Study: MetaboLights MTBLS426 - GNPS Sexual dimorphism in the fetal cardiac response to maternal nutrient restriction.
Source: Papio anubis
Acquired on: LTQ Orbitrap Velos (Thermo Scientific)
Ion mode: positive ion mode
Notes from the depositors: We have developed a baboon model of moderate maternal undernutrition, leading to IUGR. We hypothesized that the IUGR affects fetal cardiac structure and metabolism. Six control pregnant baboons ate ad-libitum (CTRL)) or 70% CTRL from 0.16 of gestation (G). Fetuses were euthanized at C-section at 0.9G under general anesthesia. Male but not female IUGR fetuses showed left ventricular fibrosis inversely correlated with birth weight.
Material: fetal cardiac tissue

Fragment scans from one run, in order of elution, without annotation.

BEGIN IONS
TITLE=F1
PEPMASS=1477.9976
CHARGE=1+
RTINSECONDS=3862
327.7377 11
485.6933 17
599.8276 29
600.6886 36
601.9347 47
602.7964 40
603.6310 18
753.6312 10
850.7616 23
851.8113 18
853.7665 25
858.7002 21
859.4100 15
867.8937 18
871.0754 13
873.6484 39
874.7950 16
875.8289 37
876.6599 86
877.7371 100
878.7916 64
879.7130 37
890.8016 30
899.8405 18
985.9561 17
1006.0620 13
1081.7162 10
1090.1373 25
1097.0215 11
1218.0522 30
1277.0441 15
1337.2057 9
1378.0403 15
1418.3429 24
1460.1948 76
1461.2316 19
END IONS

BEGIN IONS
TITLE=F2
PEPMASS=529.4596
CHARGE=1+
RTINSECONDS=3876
107.1002 2
111.1093 2
139.1574 2
148.9579 9
153.1224 1
161.0439 4
167.0471 7
175.1395 1
179.1235 2
181.2268 1
189.1799 2
193.1481 2
203.0613 6
205.1099 4
207.1356 2
217.1553 5
219.1635 22
221.1709 2
231.1691 4
233.2519 1
235.2213 2
245.1149 2
259.1888 19
273.2762 3
277.3053 2
287.3214 3
301.2786 3
315.3238 2
329.3097 2
357.4197 5
399.4113 31
415.7014 2
417.4146 100
473.4992 13
487.5604 40
511.6588 5
END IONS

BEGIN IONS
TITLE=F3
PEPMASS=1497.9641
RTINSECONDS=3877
599.6793 37
601.6215 11
623.6336 10
625.0369 2
625.6866 42
855.6411 4
873.6519 98
874.7172 2
875.6902 24
879.6547 2
881.6918 5
897.6738 27
899.6531 100
1217.9928 2
END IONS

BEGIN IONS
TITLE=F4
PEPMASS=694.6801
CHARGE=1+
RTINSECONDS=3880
218.1356 2
263.1950 2
291.2101 2
299.3193 3
339.4172 3
393.4388 12
395.4799 5
396.3201 2
407.4174 2
417.4362 1
421.6628 2
437.5063 3
440.6504 2
449.9147 2
480.7827 2
500.4031 1
535.7398 3
553.6201 2
570.7284 5
575.9153 3
589.7560 2
592.8965 2
603.7551 7
618.7537 74
619.3824 2
620.6041 2
621.9151 6
634.8624 3
636.2358 7
636.8868 100
638.1339 3
639.1373 4
640.8414 2
663.9028 2
676.8569 31
677.6661 10
END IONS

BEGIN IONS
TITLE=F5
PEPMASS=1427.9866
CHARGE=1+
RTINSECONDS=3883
459.1094 23
574.5583 18
577.8278 28
599.5936 35
600.6885 43
601.7510 50
602.7247 86
684.7350 20
686.6409 24
724.6798 23
737.9943 19
776.1111 22
789.8059 24
799.6849 32
800.5454 19
819.7689 21
845.5063 32
853.7711 22
913.3312 20
1019.2655 31
1078.7764 25
1091.9423 54
1095.1608 25
1146.2911 38
1185.8820 17
1201.6984 41
1236.0127 36
1248.5416 31
1274.2855 27
1326.5731 51
1331.2644 27
1367.5305 46
1368.3965 54
1374.6046 21
1409.1588 60
1410.4187 100
END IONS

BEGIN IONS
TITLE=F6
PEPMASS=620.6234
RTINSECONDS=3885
250.2150 15
251.2049 16
252.2337 5
264.2385 37
265.2429 48
266.2354 12
269.2233 1
280.3420 1
282.2549 4
283.2842 6
284.3512 2
355.4101 4
564.5970 1
589.6381 8
590.7169 15
600.7850 3
601.7400 49
602.7031 100
603.5994 2
END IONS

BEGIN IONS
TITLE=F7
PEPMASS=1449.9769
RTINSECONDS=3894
573.8009 17
574.7515 12
575.6715 13
576.7256 18
599.0133 7
599.6923 100
600.7568 25
601.7690 7
602.6863 16
608.5676 5
822.7535 5
829.7493 5
831.6627 4
847.6810 42
848.7109 35
849.7059 37
850.7029 36
851.7740 13
873.6777 21
874.7241 24
875.7378 33
876.8048 35
877.7399 16
885.5575 6
1016.1578 6
1157.5673 5
1167.1628 6
1185.4106 4
1187.9403 5
1207.6246 4
1216.1791 7
1278.9004 5
1362.4862 4
1391.5662 8
1431.4912 6
1432.2803 21
END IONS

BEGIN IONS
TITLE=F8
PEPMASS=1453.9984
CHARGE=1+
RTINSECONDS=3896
533.5392 6
555.5380 2
561.4360 6
575.6185 3
599.7297 87
600.7266 100
601.7437 85
602.7343 68
603.7653 24
725.5964 8
729.7678 7
838.0829 9
844.9833 12
846.6820 16
855.6724 9
865.0614 2
881.8530 12
1016.9860 7
1020.1989 7
1035.0936 5
1038.0405 5
1116.0941 2
1171.1837 4
1172.0604 12
1173.0677 12
1173.6903 2
1202.0328 2
1355.5632 8
1356.2921 13
END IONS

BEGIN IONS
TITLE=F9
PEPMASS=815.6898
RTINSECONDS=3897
184.0496 100
185.0337 18
186.0125 6
797.8113 24
END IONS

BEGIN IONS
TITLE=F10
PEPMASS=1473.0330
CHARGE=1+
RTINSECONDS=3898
95.8552 6
148.1002 6
159.8367 8
165.1147 5
256.9592 18
274.9689 100
280.7838 6
348.7106 6
495.6780 6
507.0814 6
541.0742 6
599.5027 33
600.5057 36
705.9139 6
815.2137 7
893.1809 6
1023.5596 6
1166.0481 7
1209.1313 7
1239.2124 6
END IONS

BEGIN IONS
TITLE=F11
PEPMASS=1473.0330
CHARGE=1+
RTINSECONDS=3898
574.6017 2
593.3436 2
599.6550 51
600.7054 41
602.7278 2
855.5813 3
856.5609 4
868.2168 2
873.5861 92
874.6915 100
END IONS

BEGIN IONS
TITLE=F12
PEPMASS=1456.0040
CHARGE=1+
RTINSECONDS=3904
591.4554 20
600.7792 84
601.7622 65
602.6299 37
603.6947 43
680.4537 23
788.5513 28
800.8613 21
828.6880 40
837.9901 16
845.7170 41
855.8624 21
857.5907 47
873.7539 28
947.6371 19
950.5771 23
1080.7336 23
1082.2045 20
1117.1724 21
1141.0255 37
1143.9857 18
1156.2827 17
1189.8969 15
1214.9810 19
1222.1637 43
1239.2747 19
1251.7125 17
1301.1628 19
1312.5201 18
1327.5439 18
1395.3905 27
1397.8193 18
1421.4031 23
1436.3905 29
1438.3848 100
1439.5481 22
END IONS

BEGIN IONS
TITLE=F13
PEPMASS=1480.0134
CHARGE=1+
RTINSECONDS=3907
494.2692 22
576.3241 26
604.5654 66
605.6710 98
608.8043 23
623.6015 28
629.1130 34
669.6007 33
728.6107 27
734.6578 29
759.6132 31
791.6085 47
856.6824 52
873.6726 100
874.9231 24
875.9651 51
876.6368 22
877.6105 62
878.7946 74
879.7382 69
880.7535 81
881.5819 84
892.4795 37
903.7676 49
910.0702 38
1022.0465 23
1044.9525 34
1046.1036 21
1164.0424 44
1209.8879 43
1339.1556 42
1382.1572 55
1382.8466 34
1421.4757 30
1461.9685 24
1462.6401 24
END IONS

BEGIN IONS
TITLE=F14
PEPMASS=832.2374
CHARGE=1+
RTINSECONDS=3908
124.9999 3
146.9821 1
147.0656 6
149.0447 37
167.0553 6
184.0730 94
185.0766 3
207.0320 4
209.0112 2
221.0841 50
223.0628 1
225.0426 19
239.0948 15
266.9989 9
281.0509 44
285.0095 27
295.1024 2
299.0613 38
324.9854 1
326.9655 6
339.0376 1
341.0173 23
344.9761 11
355.0695 100
359.0283 23
373.0788 1
400.9839 11
415.0364 21
418.9943 5
429.0876 5
460.9513 2
475.0022 2
489.0554 2
491.2392 1
649.5123 1
END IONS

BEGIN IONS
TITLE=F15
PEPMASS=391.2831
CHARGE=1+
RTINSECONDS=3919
71.0545 12
113.0692 23
148.9903 93
166.9845 23
261.1541 12
279.1651 100
279.9301 1
373.4016 5
374.3919 2
END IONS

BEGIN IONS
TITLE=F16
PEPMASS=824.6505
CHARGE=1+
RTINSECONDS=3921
184.0558 54
556.5511 4
584.6831 1
640.8274 2
641.7643 5
683.7682 9
764.8652 33
765.8092 100
781.8823 1
806.8923 2
END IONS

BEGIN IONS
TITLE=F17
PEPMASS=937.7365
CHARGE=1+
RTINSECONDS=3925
237.0533 2
551.6319 2
552.7078 2
605.7297 4
629.7833 2
637.5776 4
638.6769 9
639.4756 92
640.3511 1
653.6885 4
654.7115 4
671.7897 2
681.8118 2
684.3827 2
779.5709 2
790.0956 2
797.9596 2
818.7694 5
837.7966 2
843.9151 2
847.9628 2
859.7685 3
860.7273 3
872.8746 2
876.6755 4
877.7309 100
878.5797 20
879.8683 2
880.6658 2
895.6038 5
901.9429 2
902.9026 2
918.9046 13
919.8416 44
920.8576 7
929.0333 2
END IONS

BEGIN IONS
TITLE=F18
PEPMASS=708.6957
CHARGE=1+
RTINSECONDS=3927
184.0798 2
263.3107 4
325.3482 1
396.4615 2
407.3752 34
409.3480 24
411.4257 26
435.4548 4
437.4468 2
465.4599 1
476.9255 2
490.5855 1
542.6755 1
575.7525 3
577.5960 2
580.4826 2
584.8061 4
603.7421 40
628.5617 1
632.7758 93
637.0954 2
646.6251 1
648.4329 3
649.2267 2
650.6976 100
652.2115 4
663.7233 6
666.3837 1
672.7585 1
673.7836 2
679.0693 1
690.6151 11
691.7866 16
693.4434 2
700.1745 1
END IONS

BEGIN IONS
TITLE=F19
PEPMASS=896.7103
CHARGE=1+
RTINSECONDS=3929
184.1703 11
197.0890 24
275.1600 5
306.1481 8
308.0469 4
490.6632 7
491.4752 6
492.5457 10
551.6882 5
569.4592 5
600.7760 7
601.7029 9
611.7433 8
612.7020 6
613.5488 9
614.6751 16
615.4083 15
616.3079 7
617.3690 9
639.6650 4
640.7996 5
711.0582 5
711.8098 52
713.8167 6
752.8704 6
778.9764 6
810.3979 7
812.0828 9
836.9373 23
837.7249 27
838.8329 36
860.9270 6
861.8921 100
878.2228 12
878.9758 47
880.0051 63
END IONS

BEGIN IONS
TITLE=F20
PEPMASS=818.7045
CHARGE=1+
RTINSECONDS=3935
98.9838 1
104.1068 1
124.9997 5
184.0731 100
185.0767 29
186.0775 18
187.0810 2
END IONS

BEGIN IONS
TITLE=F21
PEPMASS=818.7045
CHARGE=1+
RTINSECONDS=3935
183.9924 100
184.9881 40
185.9873 25
187.0447 2
550.5036 1
677.7221 1
759.6370 3
798.7530 1
800.0916 3
800.8267 24
END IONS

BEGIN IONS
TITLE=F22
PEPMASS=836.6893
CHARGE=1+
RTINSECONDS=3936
184.0103 16
243.2039 1
309.2737 1
327.2300 2
329.2905 2
392.4603 2
423.4247 2
435.5182 1
448.5157 10
533.4252 2
537.5049 2
552.5284 2
563.6396 2
565.6504 2
577.8265 2
579.7870 2
631.3189 1
651.7358 40
652.6127 1
653.8162 8
695.9567 1
737.7911 2
738.8610 2
760.7805 1
776.8629 10
777.7553 100
778.7797 3
792.8609 1
801.9669 1
807.0626 1
818.7993 6
819.8497 12
827.3569 2
END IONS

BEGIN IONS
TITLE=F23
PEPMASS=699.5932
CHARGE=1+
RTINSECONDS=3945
269.2420 6
357.3051 47
375.3025 14
385.3246 2
411.3893 2
429.3637 100
447.3462 2
681.0354 3
681.6902 32
END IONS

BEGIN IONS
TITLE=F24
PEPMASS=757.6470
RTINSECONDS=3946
184.0399 73
185.0372 4
253.2410 1
364.3638 1
392.4082 2
393.6511 2
405.2812 1
481.2570 1
501.9022 1
521.4534 1
530.0125 1
573.7250 2
574.6577 3
582.8829 1
598.8865 1
609.4341 3
611.7923 4
616.8529 6
627.6204 1
633.7923 6
635.2873 2
643.9009 3
645.7201 2
657.7018 2
694.9041 1
697.7487 19
698.7415 15
699.7971 100
701.8650 3
703.8470 2
715.1296 2
721.7330 2
722.7872 2
738.8202 7
739.8984 24
740.9863 2
END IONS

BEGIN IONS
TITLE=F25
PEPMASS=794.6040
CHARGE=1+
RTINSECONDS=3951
183.9769 100
185.0597 2
508.6138 2
526.4288 10
554.5701 1
611.6514 2
651.7680 1
652.7111 3
653.6800 46
670.7275 1
734.7239 3
735.6739 34
736.6360 1
776.7573 2
777.7782 1
END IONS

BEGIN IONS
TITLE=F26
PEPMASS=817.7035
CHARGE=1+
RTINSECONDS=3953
183.9872 100
185.0116 27
186.0684 9
798.8845 3
799.8217 26
END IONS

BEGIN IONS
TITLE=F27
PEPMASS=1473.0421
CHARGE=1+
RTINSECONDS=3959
525.7819 1
575.4513 2
593.7802 1
599.6136 43
600.6631 34
793.8020 2
855.7003 5
856.6940 6
873.6676 95
874.6978 100
919.8765 1
1415.3655 2
1455.2399 1
END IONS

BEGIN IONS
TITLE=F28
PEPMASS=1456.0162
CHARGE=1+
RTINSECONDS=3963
391.3047 26
436.3736 23
542.6456 20
556.6216 11
559.6093 19
599.7521 30
601.7565 94
602.6140 81
603.6428 80
754.7458 19
781.4211 12
820.6921 30
828.8479 14
855.6108 12
857.7277 84
873.7679 100
880.6630 17
882.1051 11
885.7028 14
889.7051 15
943.8431 10
968.9230 18
1014.8387 16
1018.9636 38
1073.0154 11
1088.0245 13
1096.0168 20
1098.2305 12
1139.0376 13
1325.0222 17
1326.3101 13
1357.2814 10
1358.1920 28
1424.2289 16
1437.6183 78
1438.3962 18
END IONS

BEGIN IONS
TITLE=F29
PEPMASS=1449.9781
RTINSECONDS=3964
575.5389 25
577.6724 14
599.5415 34
601.6534 26
602.6614 3
623.5734 3
636.5510 3
666.6205 4
713.9067 3
761.3909 4
822.5310 3
829.6256 2
831.7700 3
833.5970 4
847.8716 8
848.6517 9
849.5994 70
850.4806 5
851.6730 44
855.6566 5
857.6410 7
873.4657 49
874.8583 4
875.6840 100
876.6565 6
877.6389 8
879.8480 8
1015.9154 5
1060.7433 3
1153.7681 4
1187.1864 4
1216.1460 3
1353.3992 5
1389.2659 2
1414.3649 4
1432.0337 17
END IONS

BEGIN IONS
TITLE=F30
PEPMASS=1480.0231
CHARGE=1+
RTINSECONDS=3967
585.6669 2
601.7580 22
602.7318 36
603.6595 53
604.6139 17
605.7697 4
612.3398 2
762.4188 2
775.8198 2
853.6637 5
854.6572 2
857.6714 2
858.7256 2
859.5739 4
861.6732 14
862.7710 4
874.7426 2
875.6185 9
876.6877 47
877.7474 100
878.6169 69
879.7047 44
880.7439 10
881.6608 4
896.8346 4
897.6622 8
1068.7747 3
1093.2042 2
1222.6055 2
1228.1611 5
1268.5258 3
1294.4844 2
1350.2850 3
1400.5505 2
1448.6296 2
1462.2378 13
END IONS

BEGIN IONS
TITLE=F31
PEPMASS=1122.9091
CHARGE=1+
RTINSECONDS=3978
379.1721 7
491.4033 4
509.3365 5
620.9084 9
621.5297 30
719.5605 2
731.5914 4
732.3062 5
733.5269 58
734.2734 1
751.6300 1
849.8785 1
861.3550 2
862.1110 6
863.0441 20
863.7861 64
973.3748 2
974.0507 4
975.3019 48
975.9664 100
1104.4034 2
1105.0133 2
1105.9602 15
END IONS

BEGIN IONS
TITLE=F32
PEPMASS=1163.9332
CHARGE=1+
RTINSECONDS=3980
315.2031 22
379.0994 23
483.1732 27
491.2019 14
492.5567 19
513.3399 25
544.2892 23
580.8455 14
603.6274 14
619.4708 23
621.3438 34
639.3524 29
641.4678 58
715.2780 27
730.4125 25
731.6691 62
732.8669 19
733.7170 99
787.9435 18
862.2500 66
863.7605 82
876.7786 18
879.9387 62
899.4489 17
922.4551 22
975.7054 100
1013.7090 17
1045.8602 18
1048.2639 18
1102.3237 21
1103.3984 42
1104.0659 31
1106.0171 58
1131.9357 51
1145.5698 83
1146.3234 96
END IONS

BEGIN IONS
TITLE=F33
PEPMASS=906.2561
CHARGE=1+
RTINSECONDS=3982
91.9234 1
147.0655 9
149.0447 51
167.0553 8
184.0730 7
207.0317 9
209.0113 3
221.0841 74
225.0426 46
227.0218 2
239.0947 26
266.9991 13
273.8497 1
281.0506 49
285.0096 36
295.1022 4
299.0612 42
311.2356 2
324.9855 3
326.9670 4
331.2565 1
339.0335 2
341.0173 76
344.9759 10
355.0693 100
359.0281 80
400.9833 19
415.0365 22
418.9953 7
429.0880 25
470.5556 1
475.0038 5
489.0525 2
534.9673 1
662.0516 1
664.3602 1
END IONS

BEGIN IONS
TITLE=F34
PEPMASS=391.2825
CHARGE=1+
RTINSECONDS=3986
71.0491 12
113.1079 26
148.9998 100
166.9874 21
261.1287 13
279.1669 90
END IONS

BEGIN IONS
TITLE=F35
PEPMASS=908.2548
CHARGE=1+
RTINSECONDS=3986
147.0657 13
149.0446 65
167.0557 13
184.0728 24
221.0841 100
222.0847 18
223.0803 15
225.0428 58
226.0429 10
227.0379 10
239.0947 38
266.9973 9
281.0505 55
282.0516 13
283.0471 14
285.0089 30
287.0072 11
299.0611 39
300.0614 11
301.0583 14
341.0171 64
342.0166 24
343.0157 34
355.0695 68
356.0695 34
357.0672 37
359.0278 54
360.0278 26
361.0268 35
400.9846 11
402.9760 10
415.0370 14
417.0314 10
429.0891 21
430.0824 8
431.0864 15
END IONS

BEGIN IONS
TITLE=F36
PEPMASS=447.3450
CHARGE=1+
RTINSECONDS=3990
99.0263 19
141.0627 84
148.9714 7
167.0431 2
289.1431 100
307.2231 35
431.2800 2
END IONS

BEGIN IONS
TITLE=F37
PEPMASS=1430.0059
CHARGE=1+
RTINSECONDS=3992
577.6134 100
579.7880 18
594.6904 16
601.6556 22
615.2489 13
681.7487 10
714.5996 13
757.5854 16
819.8774 14
822.6536 7
826.7841 11
851.3093 32
852.5870 32
853.7640 15
854.5822 20
855.6046 11
861.8732 13
869.5173 12
1061.9475 15
1097.6544 11
1146.0348 9
1178.3705 13
1187.8237 13
1229.3846 10
1289.2622 17
1293.3982 8
1316.9083 10
1318.0353 8
1342.3348 21
1370.2401 10
1371.2639 12
1386.8883 7
1394.0662 11
1395.0052 9
1411.2977 33
1412.2026 46
END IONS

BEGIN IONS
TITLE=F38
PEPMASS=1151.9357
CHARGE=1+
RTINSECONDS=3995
333.2755 16
334.2062 18
351.2273 25
361.1342 51
379.1832 96
380.0567 22
397.0262 30
490.1964 18
491.2593 30
509.3250 100
510.3681 20
523.5352 24
524.4976 47
525.5964 15
569.6365 27
603.5767 20
615.8400 15
621.5022 89
622.5253 98
687.7948 16
733.6398 80
734.5339 66
788.6985 16
818.8759 59
851.8014 21
862.9793 28
864.9008 34
948.9586 37
964.0436 18
976.8511 72
1004.8950 15
1011.2209 18
1093.1178 44
1116.0764 18
1133.3931 24
1134.1993 90
END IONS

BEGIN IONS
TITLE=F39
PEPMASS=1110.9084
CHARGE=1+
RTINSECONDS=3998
477.9377 1
500.5356 1
608.9462 4
609.6201 4
721.4911 8
805.9537 2
849.8789 1
851.0955 4
851.7890 17
928.1165 1
934.1500 2
935.7004 9
949.6317 2
962.1603 5
963.6783 100
975.8950 1
985.9774 2
1053.0414 1
1058.1061 1
1060.1464 1
1076.0062 3
1092.1611 2
1093.2798 12
1094.1350 5
END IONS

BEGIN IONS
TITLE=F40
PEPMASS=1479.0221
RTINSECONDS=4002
577.5740 4
578.6047 3
595.7176 1
600.9338 5
601.6387 34
602.6312 38
603.6670 43
604.6604 33
628.1762 1
628.8284 2
851.7065 6
852.6682 5
857.6300 4
858.6948 7
859.7494 4
860.6345 3
873.7267 2
874.8431 4
875.6357 76
876.6530 100
877.6361 90
878.6481 85
879.6139 4
880.7609 3
901.6545 5
902.7014 5
1197.1731 1
END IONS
